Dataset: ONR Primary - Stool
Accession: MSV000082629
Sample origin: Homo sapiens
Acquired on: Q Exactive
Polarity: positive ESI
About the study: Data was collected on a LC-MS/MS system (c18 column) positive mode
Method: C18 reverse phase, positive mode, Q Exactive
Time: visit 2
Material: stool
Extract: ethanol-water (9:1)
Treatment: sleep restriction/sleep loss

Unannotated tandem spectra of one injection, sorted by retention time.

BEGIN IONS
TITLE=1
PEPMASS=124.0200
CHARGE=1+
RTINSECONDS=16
56.9653 16
58.9982 6
77.0085 15
80.0497 8
100.0243 17
101.0084 27
101.0251 5
118.0347 7
119.0189 100
120.0201 8
END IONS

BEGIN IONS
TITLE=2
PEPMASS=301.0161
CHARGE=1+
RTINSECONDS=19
70.0652 7
180.9745 12
186.0869 6
191.0385 12
198.9853 100
200.0441 5
210.9856 6
216.9956 28
228.9953 15
272.0637 6
END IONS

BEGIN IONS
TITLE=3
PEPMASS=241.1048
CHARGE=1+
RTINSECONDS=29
84.0810 4
87.0441 4
91.0782 2
110.0602 5
129.9665 3
138.0916 4
167.1510 2
210.0872 4
223.0933 3
241.1042 100
END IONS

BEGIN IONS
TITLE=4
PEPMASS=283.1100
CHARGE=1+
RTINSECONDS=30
96.9302 6
243.1319 8
283.1139 100
END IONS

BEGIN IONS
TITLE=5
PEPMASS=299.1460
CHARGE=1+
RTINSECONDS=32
63.0221 5
63.0915 5
76.0943 5
84.0808 10
97.9992 6
239.2917 9
299.1465 100
END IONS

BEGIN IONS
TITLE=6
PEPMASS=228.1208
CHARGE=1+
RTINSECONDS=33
70.0655 5
84.0447 5
84.0808 10
101.0170 5
139.0387 11
154.0501 7
167.0708 9
182.0813 6
228.1210 100
END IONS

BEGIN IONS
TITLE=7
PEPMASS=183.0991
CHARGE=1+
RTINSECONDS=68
58.9640 6
95.9507 7
113.9636 12
123.0435 8
125.0237 12
165.0551 15
165.0905 10
183.0992 100
END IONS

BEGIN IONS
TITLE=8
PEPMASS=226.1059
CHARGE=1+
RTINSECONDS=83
75.9391 4
90.9765 6
122.0887 4
126.0550 71
179.9392 4
203.9381 6
226.1080 100
END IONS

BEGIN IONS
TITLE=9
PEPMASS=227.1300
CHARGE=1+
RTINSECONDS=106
81.0366 57
90.9767 83
125.0959 54
128.0654 56
194.1296 55
203.9382 100
END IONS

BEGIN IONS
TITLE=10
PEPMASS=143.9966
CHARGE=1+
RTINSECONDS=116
56.9653 2
68.0032 2
84.9597 100
85.0284 3
90.9744 2
97.0076 12
102.9699 22
120.0235 26
120.9806 12
122.0189 54
END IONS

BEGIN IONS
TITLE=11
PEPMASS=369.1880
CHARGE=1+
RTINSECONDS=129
52.9337 6
58.0862 6
369.1874 100
END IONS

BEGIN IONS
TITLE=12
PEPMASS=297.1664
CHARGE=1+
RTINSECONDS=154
128.8734 2
274.7159 2
295.3419 2
297.1661 100
END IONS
